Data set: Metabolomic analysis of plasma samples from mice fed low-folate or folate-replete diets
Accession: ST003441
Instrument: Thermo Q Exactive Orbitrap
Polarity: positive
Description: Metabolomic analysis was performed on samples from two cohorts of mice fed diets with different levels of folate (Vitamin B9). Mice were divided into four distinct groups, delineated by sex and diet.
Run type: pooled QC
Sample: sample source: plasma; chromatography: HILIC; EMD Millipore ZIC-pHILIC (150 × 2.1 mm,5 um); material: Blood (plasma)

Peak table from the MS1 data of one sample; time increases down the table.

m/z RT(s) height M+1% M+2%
857.584 102 2.9e5 - -
90.401 102 2.7e5 - -
87.398 103 1.1e6 - -
303.232 103 8.2e5 - -
299.258 103 7.5e5 - -
87.509 103 6.2e5 - -
369.351 103 6.2e5 - -
267.172 103 5.9e5 - -
223.169 103 5.1e5 - -
311.179 103 4.9e5 - -
756.587 103 3.5e5 - -
149.132 103 2.8e5 - -
486.379 103 2.7e5 - -
400.243 103 2.3e5 - -
346.168 104 1.1e6 - -
327.008 104 1.0e6 - -
811.665 104 7.8e5 - -
270.243 104 7.0e5 - -
744.589 104 7.0e5 - -
287.237 104 5.4e5 - -
539.390 104 5.3e5 - -
716.434 104 4.6e5 - -
247.242 104 3.6e5 - -
453.368 105 1.2e6 - -
392.254 105 8.0e5 - -
277.216 105 7.5e5 - -
281.247 105 7.3e5 - -
321.242 105 7.1e5 - -
650.396 105 6.5e5 - -
747.572 105 5.0e5 - -
672.407 105 4.8e5 - -
689.557 105 4.7e5 - -
770.600 105 4.2e5 - -
84.060 105 3.1e5 - -
329.005 107 8.4e5 - -
245.226 107 8.0e5 - -
572.371 107 7.7e5 56 -
628.382 107 6.7e5 - -
271.226 107 4.4e5 - -
251.000 107 3.7e5 - -
331.002 107 3.7e5 - -
166.063 107 3.4e5 - -
513.320 107 3.3e5 - -
337.274 107 3.3e5 - -
236.222 107 2.9e5 - -
81.070 107 2.5e5 - -
299.139 108 9.0e5 - -
480.309 108 8.7e5 - -
299.277 108 6.4e5 - -
87.622 108 3.7e5 - -
133.101 108 3.7e5 - -
170.096 108 3.5e5 - -
95.085 108 3.4e5 - -
184.069 109 9.0e5 - -
524.330 109 7.5e5 - -
171.138 109 6.8e5 - -
189.149 109 6.1e5 - -
170.118 109 3.4e5 - -
119.086 109 3.0e5 - -
424.342 110 1.0e6 - -
295.226 110 6.9e5 - -
694.420 110 5.7e5 - -
109.101 110 5.6e5 - -
261.221 110 4.7e5 - -
590.321 110 4.4e5 - -
86.095 110 4.1e5 - -
319.226 110 3.9e5 - -
87.044 110 3.8e5 - -
270.103 110 3.1e5 - -
135.105 110 2.6e5 - -
813.680 111 1.2e6 - -
400.342 111 1.2e6 33 -
502.331 111 1.1e6 - -
566.322 111 9.1e5 - -
97.101 111 8.0e5 - -
163.075 111 7.8e5 - -
520.652 111 6.0e5 - -
193.122 111 4.2e5 - -
326.232 111 3.4e5 - -
296.185 111 3.0e5 - -
606.370 112 5.2e5 - -
71.072 112 5.2e5 - -
309.227 112 4.5e5 - -
175.133 112 4.0e5 - -
71.073 112 2.5e5 - -
524.412 114 9.8e5 - -
240.106 114 9.2e5 - -
398.326 114 8.5e5 - -
508.376 114 8.2e5 - -
332.279 114 7.5e5 - -
84.620 114 7.4e5 - -
104.105 114 7.4e5 - -
496.042 114 7.3e5 - -
211.169 114 6.9e5 - -
553.406 114 6.4e5 - -
80.049 114 5.6e5 - -
295.246 114 5.4e5 - -
292.227 114 5.2e5 - -
251.200 114 4.4e5 - -
101.096 114 4.4e5 - -
